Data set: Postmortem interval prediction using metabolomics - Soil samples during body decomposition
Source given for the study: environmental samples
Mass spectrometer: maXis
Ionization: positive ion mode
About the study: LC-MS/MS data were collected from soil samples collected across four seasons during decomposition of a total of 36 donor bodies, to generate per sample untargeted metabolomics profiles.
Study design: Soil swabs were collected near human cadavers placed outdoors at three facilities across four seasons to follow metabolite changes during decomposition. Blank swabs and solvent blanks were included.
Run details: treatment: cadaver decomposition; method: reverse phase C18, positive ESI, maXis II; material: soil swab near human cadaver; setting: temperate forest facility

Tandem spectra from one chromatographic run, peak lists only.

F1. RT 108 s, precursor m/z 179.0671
  143.993 : 3711
  162.060 : 1132
  179.065 : 10000

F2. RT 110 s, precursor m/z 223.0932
  85.103 : 698
  141.086 : 645
  147.107 : 573
  200.953 : 403
  213.973 : 430
  223.091 : 10000

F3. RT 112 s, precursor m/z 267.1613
  111.051 : 3164
  155.105 : 1646
  177.010 : 2068
  196.115 : 1603
  215.147 : 506
  225.030 : 3164
  265.245 : 2489
  267.159 : 10000

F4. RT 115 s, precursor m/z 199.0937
  127.078 : 1155
  158.049 : 1016
  181.066 : 1132
  181.086 : 3486
  182.100 : 1732
  183.039 : 808
  183.084 : 1339
  196.991 : 947
  199.093 : 10000

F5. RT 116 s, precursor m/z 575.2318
  149.018 : 1122
  181.042 : 837
  233.084 : 1190
  261.062 : 2261
  261.113 : 5645
  332.996 : 905
  337.095 : 10000
  338.103 : 1943
  339.080 : 1423
  365.009 : 988
  365.132 : 8022
  366.135 : 3401
  369.112 : 804
  407.061 : 921

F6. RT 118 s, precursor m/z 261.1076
  137.060 : 531
  155.093 : 368
  187.026 : 343
  203.043 : 719
  217.076 : 539
  225.140 : 457
  226.082 : 384
  237.060 : 466
  242.062 : 457
  243.116 : 270
  245.098 : 319
  261.106 : 10000

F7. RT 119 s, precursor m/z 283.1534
  139.100 : 864
  157.120 : 818
  161.997 : 1076
  167.069 : 1030
  221.212 : 879
  223.202 : 773
  245.216 : 1152
  247.172 : 924
  248.239 : 803
  265.133 : 712
  265.243 : 1166
  267.116 : 742
  281.173 : 924
  283.150 : 10000

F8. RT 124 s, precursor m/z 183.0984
  93.070 : 695
  95.049 : 1125
  97.054 : 880
  125.063 : 981
  139.010 : 1309
  153.059 : 1451
  159.938 : 1411
  159.966 : 1942
  164.074 : 880
  165.081 : 1718
  183.095 : 10000

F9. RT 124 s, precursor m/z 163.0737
  105.019 : 1010
  105.034 : 1602
  163.070 : 10000

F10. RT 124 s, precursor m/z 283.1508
  105.023 : 3352
  133.086 : 2994
  135.117 : 3833
  177.074 : 2934
  177.111 : 10000
  177.163 : 3113
  197.079 : 3893
  245.206 : 2934
  265.133 : 5090
  267.126 : 2575

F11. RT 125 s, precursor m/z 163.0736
  104.983 : 9606
  105.035 : 9219
  137.081 : 10000

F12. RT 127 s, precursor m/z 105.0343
  105.014 : 2111
  105.036 : 10000
  105.232 : 682

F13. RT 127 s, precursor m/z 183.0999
  107.086 : 7046
  113.965 : 10000
  123.078 : 4650
  125.054 : 9013
  137.090 : 3523
  148.078 : 9299
  159.969 : 9299
  165.081 : 4086
  167.095 : 2535
  170.060 : 5633

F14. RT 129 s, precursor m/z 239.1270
  105.034 : 6494
  110.109 : 2607
  113.053 : 2820
  117.088 : 1794
  118.085 : 2393
  142.042 : 1111
  163.078 : 7734
  176.000 : 769
  181.047 : 2179
  221.033 : 2307
  221.094 : 1837
  223.084 : 1239
  223.132 : 2905
  239.124 : 10000

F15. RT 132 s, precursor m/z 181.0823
  134.099 : 8755
  147.084 : 10000
  158.969 : 7504
  162.017 : 6967
  163.069 : 7144
  163.086 : 9468
  177.968 : 3752

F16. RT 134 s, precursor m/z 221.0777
  118.963 : 3999
  141.049 : 5882
  163.073 : 7293
  186.083 : 10000
  203.836 : 1294
  215.059 : 6587

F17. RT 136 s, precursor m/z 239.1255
  105.021 : 3593
  117.092 : 4156
  120.983 : 1011
  137.135 : 1854
  163.075 : 10000
  164.082 : 2694
  165.092 : 2246
  192.012 : 2022
  205.079 : 4324
  220.108 : 3202
  221.149 : 2751
  223.163 : 1347

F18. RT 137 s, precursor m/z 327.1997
  89.052 : 1068
  129.979 : 944
  133.087 : 1703
  139.065 : 1037
  143.007 : 1053
  167.815 : 867
  175.092 : 820
  177.109 : 2338
  180.991 : 883
  222.115 : 929
  282.130 : 820
  284.097 : 820
  309.231 : 1006
  327.195 : 10000

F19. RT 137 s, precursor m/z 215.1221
  93.071 : 372
  100.079 : 1133
  110.978 : 631
  111.077 : 1230
  181.050 : 340
  182.085 : 631
  197.075 : 793
  199.099 : 712
  215.126 : 10000

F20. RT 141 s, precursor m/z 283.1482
  87.026 : 739
  109.025 : 849
  163.075 : 818
  167.104 : 786
  199.162 : 818
  205.078 : 912
  237.064 : 912
  239.091 : 802
  241.011 : 975
  265.136 : 1226
  265.241 : 1462
  267.159 : 1714
  281.106 : 770
  283.151 : 10000

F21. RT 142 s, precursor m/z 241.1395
  99.083 : 601
  105.034 : 529
  125.097 : 743
  137.021 : 448
  163.068 : 713
  167.092 : 1080
  179.033 : 305
  195.134 : 468
  201.081 : 723
  211.905 : 479
  218.068 : 448
  223.142 : 825
  229.017 : 591
  241.140 : 10000

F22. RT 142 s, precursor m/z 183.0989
  81.069 : 7947
  95.086 : 2435
  105.035 : 4228
  109.060 : 9616
  113.961 : 5000
  123.074 : 10000
  131.976 : 5639
  143.072 : 6795
  148.975 : 6411
  154.052 : 7563
  164.072 : 5768
  165.070 : 6281
  165.130 : 6281
  179.058 : 2692

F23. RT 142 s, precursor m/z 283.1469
  105.034 : 1095
  137.057 : 1095
  157.101 : 1095
  181.100 : 952
  181.159 : 880
  206.032 : 969
  206.089 : 1167
  241.001 : 916
  247.226 : 898
  264.851 : 1167
  265.135 : 2783
  267.158 : 2352
  281.142 : 4434
  283.150 : 10000

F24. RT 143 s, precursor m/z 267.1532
  111.082 : 7705
  121.046 : 8518
  171.123 : 6759
  173.038 : 7165
  173.060 : 5676
  182.038 : 6489
  198.043 : 7705
  199.009 : 5813
  206.993 : 7029
  208.118 : 6489
  223.101 : 6352
  248.095 : 6083
  261.062 : 6489
  265.045 : 10000

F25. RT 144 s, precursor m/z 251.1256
  165.088 : 10000
  175.104 : 9671
  188.035 : 7048
  208.993 : 5900
  217.047 : 7210
  246.189 : 2131

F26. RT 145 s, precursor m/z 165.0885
  105.036 : 10000
  109.062 : 8271

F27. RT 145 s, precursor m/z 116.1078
  75.021 : 930
  88.055 : 1053
  97.057 : 1095
  116.105 : 10000

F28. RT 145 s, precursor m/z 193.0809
  161.056 : 1470
  168.965 : 1342
  175.055 : 1278
  193.084 : 10000

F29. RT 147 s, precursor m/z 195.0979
  93.069 : 1940
  139.112 : 1467
  151.081 : 1219
  155.106 : 945
  161.046 : 945
  177.055 : 1841
  179.052 : 846
  195.097 : 10000

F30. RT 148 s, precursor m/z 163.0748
  104.999 : 1570
  105.033 : 6460
  163.072 : 10000

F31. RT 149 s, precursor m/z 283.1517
  123.079 : 356
  128.957 : 333
  139.079 : 428
  164.027 : 385
  192.183 : 313
  203.092 : 356
  221.221 : 423
  247.244 : 508
  265.124 : 698
  265.146 : 1041
  266.133 : 328
  267.161 : 361
  281.131 : 1263
  283.151 : 10000

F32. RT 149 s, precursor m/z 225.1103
  121.087 : 1176
  137.093 : 796
  147.087 : 904
  149.066 : 796
  165.130 : 941
  167.076 : 742
  167.098 : 1284
  171.078 : 1230
  179.141 : 977
  180.148 : 832
  189.127 : 705
  207.139 : 1898
  219.049 : 1067
  225.108 : 10000

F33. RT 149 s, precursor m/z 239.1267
  105.023 : 4488
  117.087 : 3786
  118.045 : 1460
  137.029 : 2919
  161.096 : 4815
  163.071 : 10000
  163.112 : 3137
  164.068 : 2163
  181.083 : 1676
  205.120 : 1297
  211.059 : 3839
  221.074 : 3677
  222.035 : 2055
  223.111 : 4435

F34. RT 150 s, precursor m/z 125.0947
  84.956 : 804
  93.033 : 445
  97.004 : 1149
  107.086 : 3794
  108.090 : 1107
  125.094 : 10000

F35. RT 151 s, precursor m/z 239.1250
  99.018 : 1193
  105.031 : 2339
  106.030 : 1479
  117.092 : 1742
  141.096 : 1552
  163.077 : 10000
  164.083 : 1074
  181.079 : 1432
  205.099 : 1146
  211.214 : 1289
  213.908 : 1265
  219.045 : 1217
  233.061 : 1122
  237.091 : 1384

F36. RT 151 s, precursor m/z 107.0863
  91.054 : 2258
  105.064 : 1006
  105.075 : 1746
  107.084 : 10000

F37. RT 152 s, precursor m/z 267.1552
  109.100 : 327
  155.004 : 333
  160.986 : 355
  173.054 : 216
  173.094 : 233
  181.048 : 300
  207.108 : 228
  223.089 : 277
  228.039 : 216
  231.141 : 239
  241.110 : 327
  249.118 : 322
  265.138 : 488
  267.154 : 10000

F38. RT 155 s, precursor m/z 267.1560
  99.036 : 236
  145.096 : 289
  146.089 : 325
  151.073 : 240
  167.085 : 245
  186.133 : 236
  215.004 : 245
  221.155 : 218
  231.115 : 231
  248.970 : 343
  249.067 : 263
  249.149 : 534
  251.147 : 245
  267.153 : 10000

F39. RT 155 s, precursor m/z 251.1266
  158.067 : 4513
  170.063 : 8900
  175.083 : 6464
  186.122 : 8418
  195.103 : 6100
  197.107 : 5490
  207.031 : 7195
  208.138 : 5609
  214.121 : 5977
  216.021 : 6464
  231.104 : 5000
  232.126 : 4636
  233.112 : 10000
  249.014 : 4268

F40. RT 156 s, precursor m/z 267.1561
  83.080 : 506
  84.087 : 514
  151.145 : 348
  153.083 : 467
  157.064 : 348
  163.075 : 435
  199.057 : 419
  214.975 : 451
  219.102 : 380
  231.120 : 1194
  249.108 : 1416
  249.137 : 823
  250.139 : 372
  267.155 : 10000

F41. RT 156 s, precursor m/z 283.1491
  97.068 : 485
  109.065 : 468
  109.097 : 585
  125.095 : 660
  141.113 : 627
  175.102 : 443
  195.166 : 443
  247.239 : 1278
  265.137 : 1270
  267.117 : 485
  281.007 : 518
  281.077 : 735
  281.141 : 1980
  283.148 : 10000

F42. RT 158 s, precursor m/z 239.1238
  95.081 : 935
  125.085 : 935
  151.107 : 915
  163.058 : 2032
  163.076 : 5933
  163.127 : 1057
  175.078 : 894
  181.042 : 1423
  183.063 : 894
  193.094 : 732
  195.140 : 874
  221.109 : 752
  221.162 : 874
  239.127 : 10000

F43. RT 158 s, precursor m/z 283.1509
  95.051 : 2308
  135.113 : 2521
  144.107 : 2821
  182.119 : 3248
  186.072 : 2393
  195.145 : 2736
  196.066 : 3033
  233.094 : 2821
  237.174 : 2736
  265.134 : 10000
  265.247 : 5382
  266.150 : 2521
  266.260 : 3248
  281.146 : 3503

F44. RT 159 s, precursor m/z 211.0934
  99.032 : 629
  99.045 : 777
  105.032 : 2849
  106.023 : 740
  124.086 : 740
  125.093 : 616
  149.010 : 604
  149.056 : 6968
  176.152 : 888
  183.994 : 715
  192.155 : 690
  193.116 : 999
  208.930 : 604
  211.091 : 10000

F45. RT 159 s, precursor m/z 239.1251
  95.051 : 1594
  99.072 : 1504
  105.034 : 3076
  109.096 : 1299
  123.082 : 1868
  127.047 : 1389
  141.093 : 1823
  151.038 : 1549
  163.033 : 2529
  163.072 : 10000
  169.089 : 1799
  197.082 : 1686
  197.114 : 1617
  239.122 : 8198

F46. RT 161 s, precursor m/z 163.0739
  91.057 : 688
  100.988 : 529
  105.017 : 275
  105.036 : 1027
  106.017 : 518
  106.032 : 677
  126.058 : 688
  126.100 : 402
  131.046 : 455
  139.982 : 698
  144.108 : 751
  145.099 : 847
  163.073 : 10000

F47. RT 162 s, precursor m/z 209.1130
  105.032 : 1281
  109.056 : 651
  119.083 : 434
  133.106 : 586
  149.058 : 2446
  151.114 : 398
  162.055 : 362
  163.116 : 369
  167.142 : 492
  168.043 : 536
  187.010 : 427
  191.099 : 340
  193.092 : 869
  209.114 : 10000

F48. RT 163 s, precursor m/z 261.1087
  99.046 : 311
  105.036 : 228
  122.065 : 275
  141.090 : 197
  147.064 : 220
  167.071 : 197
  179.108 : 244
  197.001 : 220
  203.023 : 248
  225.136 : 205
  242.151 : 275
  245.125 : 213
  259.121 : 295
  261.110 : 10000

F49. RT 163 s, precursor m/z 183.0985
  114.960 : 580
  123.081 : 1174
  128.066 : 523
  165.030 : 863
  166.053 : 806
  167.106 : 594
  183.099 : 10000

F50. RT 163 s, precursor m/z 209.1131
  93.042 : 485
  105.031 : 1039
  122.021 : 504
  133.064 : 415
  133.103 : 840
  149.014 : 406
  149.063 : 2028
  152.120 : 554
  153.093 : 831
  167.113 : 495
  177.056 : 564
  181.073 : 445
  191.136 : 821
  209.114 : 10000

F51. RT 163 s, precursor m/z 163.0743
  99.080 : 1168
  105.031 : 10000
  126.100 : 3311
  131.050 : 4544
  139.959 : 2532

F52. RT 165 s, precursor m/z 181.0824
  123.043 : 1165
  123.080 : 1165
  125.061 : 1599
  138.032 : 1328
  159.967 : 1788
  163.036 : 1735
  164.078 : 1165
  179.148 : 1057
  181.086 : 10000

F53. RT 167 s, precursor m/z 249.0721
  105.038 : 902
  143.899 : 545
  149.038 : 1128
  175.076 : 827
  197.047 : 865
  207.028 : 789
  207.082 : 771
  216.029 : 696
  220.942 : 1071
  231.127 : 226
  232.733 : 226
  233.944 : 376
  249.074 : 10000

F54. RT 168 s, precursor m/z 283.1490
  99.121 : 1289
  111.074 : 1011
  123.042 : 1603
  123.080 : 1185
  133.104 : 1028
  149.077 : 1411
  183.105 : 1063
  207.073 : 1063
  223.097 : 1742
  225.113 : 1725
  233.111 : 1046
  263.113 : 993
  265.145 : 3416
  283.146 : 10000

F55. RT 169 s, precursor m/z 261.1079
  97.095 : 6988
  107.084 : 8494
  145.048 : 7259
  178.995 : 6030
  181.050 : 6849
  183.068 : 7946
  215.013 : 7398
  216.139 : 8084
  219.091 : 7126
  225.074 : 8084
  228.134 : 7259
  234.107 : 6711
  236.974 : 6849
  243.155 : 10000

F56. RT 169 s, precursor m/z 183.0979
  105.031 : 1031
  106.074 : 1151
  108.084 : 1175
  126.032 : 1415
  137.089 : 1678
  147.115 : 887
  151.107 : 1151
  159.933 : 1439
  159.973 : 839
  165.090 : 1271
  167.103 : 1967
  173.121 : 863
  177.961 : 1151
  183.098 : 10000

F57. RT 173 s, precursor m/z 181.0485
  93.037 : 1173
  107.071 : 753
  108.022 : 1121
  121.069 : 560
  143.141 : 350
  154.099 : 1243
  163.130 : 2365
  171.068 : 228
  181.046 : 10000

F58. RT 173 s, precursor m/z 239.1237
  105.026 : 1724
  109.065 : 2585
  117.091 : 2103
  163.074 : 10000
  181.070 : 1965
  181.125 : 2207
  188.080 : 2137
  197.093 : 2551
  211.126 : 2173
  215.016 : 2449
  220.089 : 2173
  221.144 : 3242
  223.115 : 2793
  239.124 : 8413

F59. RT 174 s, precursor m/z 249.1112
  99.047 : 7368
  108.055 : 8684
  159.080 : 9077
  167.000 : 7368
  173.079 : 8159
  174.066 : 7630
  175.077 : 8553
  191.108 : 7761
  208.967 : 6445
  213.114 : 9607
  221.122 : 8553
  230.149 : 10000
  233.112 : 6712
  233.144 : 6445

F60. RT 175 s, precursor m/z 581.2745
  265.139 : 672
  267.155 : 10000
  268.161 : 1387
  337.107 : 1396

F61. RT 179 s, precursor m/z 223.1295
  85.064 : 235
  99.050 : 239
  99.079 : 221
  105.020 : 312
  136.123 : 216
  163.118 : 257
  181.043 : 188
  187.115 : 225
  193.061 : 280
  198.008 : 188
  206.128 : 290
  208.018 : 225
  208.037 : 188
  223.129 : 10000

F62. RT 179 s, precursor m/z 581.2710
  265.138 : 958
  267.155 : 10000
  268.154 : 1288
  337.105 : 2776
  338.109 : 421
  578.236 : 958

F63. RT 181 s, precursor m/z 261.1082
  113.096 : 341
  127.112 : 665
  135.077 : 368
  151.116 : 373
  163.102 : 314
  165.068 : 352
  189.111 : 503
  215.022 : 400
  221.084 : 319
  225.147 : 503
  227.126 : 1445
  245.144 : 390
  245.169 : 509
  261.108 : 10000

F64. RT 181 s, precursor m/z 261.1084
  99.047 : 410
  143.105 : 301
  165.131 : 312
  186.046 : 457
  191.146 : 353
  208.135 : 338
  221.110 : 504
  225.126 : 280
  225.150 : 301
  226.153 : 280
  227.125 : 529
  227.164 : 566
  243.070 : 389
  261.108 : 10000

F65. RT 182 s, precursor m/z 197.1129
  81.033 : 8331
  95.085 : 9867
  99.084 : 2051
  105.029 : 9741
  111.080 : 4358
  143.072 : 4744
  151.113 : 7048
  161.101 : 4229
  161.121 : 4485
  179.109 : 10000
  180.092 : 7819
  181.113 : 7819
  185.029 : 6410

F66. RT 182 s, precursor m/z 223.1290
  95.041 : 298
  97.030 : 381
  99.039 : 637
  138.108 : 339
  140.966 : 388
  152.117 : 312
  161.085 : 547
  165.093 : 305
  181.083 : 353
  185.202 : 312
  189.079 : 388
  207.057 : 464
  207.136 : 748
  223.131 : 10000

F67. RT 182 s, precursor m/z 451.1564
  135.074 : 558
  165.048 : 519
  196.098 : 504
  211.064 : 677
  223.135 : 818
  234.089 : 480
  259.001 : 558
  261.094 : 566
  263.131 : 582
  265.143 : 677
  272.144 : 614
  305.118 : 480
  449.228 : 511
  451.160 : 10000

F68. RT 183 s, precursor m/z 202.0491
  105.074 : 8608
  126.051 : 5950
  141.091 : 7088
  174.152 : 3544
  182.039 : 8984
  184.101 : 10000

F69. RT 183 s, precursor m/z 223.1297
  95.085 : 1952
  107.046 : 2568
  123.110 : 2500
  135.118 : 1506
  137.095 : 3596
  154.072 : 1918
  165.089 : 6062
  171.125 : 1883
  177.091 : 1506
  181.057 : 1677
  189.070 : 1506
  189.128 : 1644
  205.082 : 2261
  207.140 : 10000

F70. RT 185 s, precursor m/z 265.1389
  92.060 : 126
  105.035 : 135
  135.075 : 109
  173.059 : 135
  187.112 : 128
  205.081 : 353
  209.055 : 157
  209.116 : 289
  210.048 : 124
  235.075 : 144
  238.112 : 144
  249.142 : 229
  263.127 : 122
  265.138 : 10000

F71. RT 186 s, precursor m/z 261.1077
  99.044 : 558
  113.073 : 331
  125.082 : 360
  137.098 : 406
  155.000 : 383
  165.126 : 424
  203.072 : 285
  207.135 : 1794
  217.057 : 302
  225.147 : 2189
  243.156 : 325
  247.203 : 296
  259.071 : 308
  261.109 : 10000

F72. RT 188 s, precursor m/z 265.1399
  139.074 : 93
  165.094 : 105
  167.108 : 154
  194.059 : 83
  205.087 : 157
  208.088 : 98
  209.109 : 236
  217.086 : 123
  231.123 : 102
  247.075 : 84
  247.154 : 184
  249.109 : 479
  263.120 : 238
  265.138 : 10000

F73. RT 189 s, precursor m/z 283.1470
  86.060 : 599
  97.069 : 814
  97.104 : 711
  108.047 : 646
  133.970 : 599
  165.098 : 646
  177.098 : 898
  181.157 : 739
  187.028 : 599
  187.104 : 664
  208.101 : 608
  247.245 : 1038
  281.156 : 1703
  283.151 : 10000

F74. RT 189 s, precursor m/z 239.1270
  102.063 : 1644
  126.076 : 1288
  135.120 : 1370
  143.090 : 1398
  146.100 : 2274
  151.116 : 1506
  163.026 : 1398
  163.068 : 10000
  164.078 : 2849
  179.112 : 1644
  197.110 : 1343
  209.076 : 1370
  221.119 : 2384
  239.124 : 8931

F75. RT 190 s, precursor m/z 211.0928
  105.031 : 2839
  112.045 : 656
  124.970 : 609
  145.101 : 656
  146.104 : 800
  148.929 : 716
  149.059 : 10000
  150.018 : 609
  150.097 : 704
  151.061 : 632
  167.074 : 800
  175.141 : 668
  192.090 : 620
  211.089 : 9058

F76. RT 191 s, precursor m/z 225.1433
  93.066 : 203
  108.067 : 270
  109.025 : 203
  109.067 : 246
  149.119 : 363
  175.037 : 258
  191.075 : 207
  191.104 : 274
  191.147 : 207
  192.985 : 211
  207.062 : 207
  207.135 : 1068
  209.150 : 544
  225.143 : 10000

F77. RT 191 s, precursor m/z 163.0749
  105.036 : 3120
  107.061 : 787
  145.107 : 760
  163.073 : 10000

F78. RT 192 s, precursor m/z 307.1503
  111.034 : 1278
  113.027 : 1146
  117.090 : 1388
  124.045 : 1278
  143.106 : 1146
  186.060 : 1079
  221.115 : 1234
  240.111 : 1146
  247.068 : 1234
  271.078 : 1542
  287.215 : 1498
  289.151 : 1542
  305.139 : 2136
  307.147 : 10000

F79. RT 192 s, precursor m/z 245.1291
  107.032 : 5414
  121.079 : 4956
  155.062 : 2935
  163.105 : 7615
  166.133 : 5870
  184.107 : 4404
  185.098 : 3854
  209.119 : 3578
  213.110 : 10000
  216.107 : 4680
  221.036 : 4956
  225.142 : 4862
  226.147 : 4313
  227.111 : 5229

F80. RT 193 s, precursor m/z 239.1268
  96.993 : 1842
  107.070 : 1473
  123.081 : 1605
  133.101 : 1658
  137.102 : 1368
  137.137 : 1395
  149.095 : 1368
  151.098 : 1448
  163.077 : 10000
  165.092 : 1342
  176.085 : 1710
  179.098 : 1368
  213.035 : 3447
  223.134 : 2211

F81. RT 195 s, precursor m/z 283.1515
  105.027 : 3364
  135.120 : 3125
  137.096 : 2500
  139.109 : 2932
  159.129 : 3989
  189.110 : 2307
  195.120 : 3076
  196.975 : 3174
  212.966 : 2356
  223.134 : 2404
  247.165 : 3462
  267.198 : 2500
  281.095 : 3364
  283.148 : 10000

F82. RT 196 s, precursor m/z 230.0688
  105.032 : 10000
  106.035 : 2242
  149.060 : 3628
  150.062 : 5474
  160.978 : 1219
  163.025 : 1184
  179.002 : 1545
  180.007 : 1142
  197.014 : 2402
  212.099 : 7729
  213.103 : 1135
  215.021 : 7046
  225.064 : 2006
  230.069 : 8975

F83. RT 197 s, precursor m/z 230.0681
  105.033 : 10000
  106.040 : 1599
  149.062 : 2900
  150.029 : 1371
  150.057 : 3093
  160.985 : 3516
  182.012 : 1740
  183.141 : 1388
  195.124 : 1423
  197.011 : 7310
  207.051 : 1318
  212.102 : 6362
  215.023 : 8330
  216.025 : 1494

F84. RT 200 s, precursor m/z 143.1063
  83.091 : 1151
  97.098 : 4102
  107.079 : 795
  125.097 : 7847
  143.109 : 10000

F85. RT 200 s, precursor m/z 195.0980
  133.102 : 765
  149.132 : 1406
  154.053 : 984
  163.017 : 765
  163.079 : 938
  172.949 : 422
  172.970 : 672
  195.096 : 10000

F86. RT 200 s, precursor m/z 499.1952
  151.037 : 4368
  185.086 : 4243
  195.066 : 4875
  233.080 : 8486
  261.108 : 5000
  277.114 : 4558
  289.091 : 5888
  289.131 : 10000
  290.118 : 5760
  303.044 : 4495
  333.137 : 4748
  437.142 : 4115
  480.286 : 4433
  497.212 : 6585

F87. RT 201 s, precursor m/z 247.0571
  107.079 : 1329
  150.012 : 716
  150.063 : 716
  171.093 : 511
  175.156 : 557
  189.105 : 511
  197.019 : 477
  210.072 : 568
  211.129 : 523
  211.172 : 2681
  227.127 : 716
  229.101 : 773
  229.213 : 637
  247.060 : 10000

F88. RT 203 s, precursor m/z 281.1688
  95.074 : 910
  107.032 : 1042
  118.073 : 805
  149.010 : 871
  168.131 : 686
  173.042 : 634
  183.103 : 739
  191.054 : 673
  197.012 : 989
  237.074 : 726
  261.153 : 634
  265.091 : 634
  265.143 : 1082
  281.171 : 10000

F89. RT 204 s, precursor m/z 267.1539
  81.076 : 474
  97.058 : 444
  99.072 : 528
  105.038 : 513
  121.012 : 497
  144.086 : 474
  203.182 : 444
  215.019 : 482
  225.122 : 497
  249.120 : 1056
  249.143 : 719
  261.064 : 505
  265.148 : 467
  267.154 : 10000

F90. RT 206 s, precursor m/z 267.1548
  106.039 : 294
  141.094 : 326
  152.078 : 512
  155.071 : 269
  159.081 : 333
  164.076 : 320
  197.018 : 384
  207.060 : 320
  236.031 : 326
  249.134 : 1036
  257.021 : 326
  262.078 : 339
  265.147 : 269
  267.156 : 10000

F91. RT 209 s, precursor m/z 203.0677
  109.089 : 705
  111.116 : 790
  130.043 : 1100
  160.996 : 395
  174.063 : 621
  187.077 : 479
  192.080 : 875
  203.064 : 10000
